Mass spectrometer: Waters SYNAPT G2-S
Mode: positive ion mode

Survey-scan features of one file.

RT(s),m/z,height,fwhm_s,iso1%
9,400.978,1.9e2,12,-
10,282.046,2.2e2,5,-
10,784.136,2.1e2,20,-
11,783.147,3.3e2,6,-
11,440.169,2.7e2,11,-
11,635.404,1.9e2,11,-
13,822.741,2.8e2,5,-
16,333.017,2.0e2,14,-
18,230.150,2.7e2,4,-
18,155.972,2.3e2,8,-
18,332.354,2.1e2,14,-
18,538.149,2.0e2,9,-
19,335.337,6.1e2,14,-
19,785.227,3.6e2,4,-
19,633.108,2.5e2,8,-
20,144.926,3.1e2,15,-
20,206.042,2.6e2,12,-
21,614.181,2.9e2,7,-
21,703.497,2.5e2,8,-
22,570.597,4.5e2,8,-
22,253.044,3.3e2,4,-
23,359.237,2.0e2,10,-
25,366.405,5.2e2,15,37
25,516.539,5.0e2,9,21
25,335.340,3.1e2,5,-
25,689.195,2.7e2,8,-
25,324.983,2.6e2,18,-
25,708.111,2.3e2,7,-
25,231.063,2.0e2,7,-
26,403.105,3.0e2,10,-
26,787.222,2.8e2,35,-
27,522.586,3.3e2,15,-
27,332.934,3.0e2,10,-
27,283.045,2.9e2,8,-
27,453.204,2.8e2,8,-
27,529.510,2.7e2,11,-
27,265.113,2.6e2,24,-
27,333.059,2.1e2,6,-
27,659.473,2.0e2,24,-
27,286.309,1.9e2,6,-
29,762.224,3.7e2,8,-
29,519.133,2.5e2,32,-
29,441.170,1.9e2,14,-
30,803.236,4.4e2,14,-
30,633.103,2.8e2,29,-
30,400.978,2.4e2,50,-
30,332.954,2.3e2,13,-
31,488.507,3.9e2,23,-
31,142.035,2.0e2,7,-
31,556.434,2.0e2,10,-
32,764.209,3.2e2,10,-
32,360.332,3.1e2,12,-
32,539.156,2.3e2,16,-
33,528.503,4.4e2,10,-
33,409.178,2.9e2,19,-
33,804.240,2.0e2,22,-
33,445.287,1.9e2,14,-
33,637.461,1.9e2,23,-
34,363.370,2.9e2,11,-
34,230.137,2.6e2,39,-
34,165.112,2.5e2,29,-
34,361.145,2.2e2,9,-
34,332.992,2.1e2,14,-
35,253.048,2.4e2,14,-
38,214.251,2.5e2,22,-
38,125.106,2.1e2,32,-
39,123.042,5.9e2,6,-
39,234.146,5.4e2,4,-
39,174.088,2.8e2,12,-
40,547.353,2.2e2,32,-
41,332.351,2.4e2,7,-
41,191.053,2.1e2,43,-
42,182.079,3.0e2,8,-
44,258.277,4.2e2,27,-
44,306.304,3.5e2,9,-
44,346.343,2.6e2,16,-
44,786.226,2.2e2,34,-
44,253.044,2.1e2,6,-
44,709.126,2.1e2,17,-
45,348.322,5.9e2,11,-
45,688.177,2.3e2,9,-
48,422.466,4.5e2,12,-
48,256.962,4.2e2,33,-
48,342.017,2.0e2,18,-
49,375.213,2.0e2,23,-
52,440.170,2.4e2,18,-
52,528.514,2.4e2,7,-
53,710.194,2.9e2,9,-
53,403.406,2.6e2,13,-
53,240.984,2.2e2,10,-
53,373.182,2.1e2,11,-
54,182.188,5.5e2,47,-
54,522.590,4.5e2,10,-
54,792.582,4.3e2,8,62
54,783.142,4.2e2,17,-
55,212.237,3.4e2,8,-
55,142.033,3.2e2,6,-
55,803.245,3.0e2,16,-
55,376.353,3.0e2,26,-
55,725.217,2.4e2,11,-
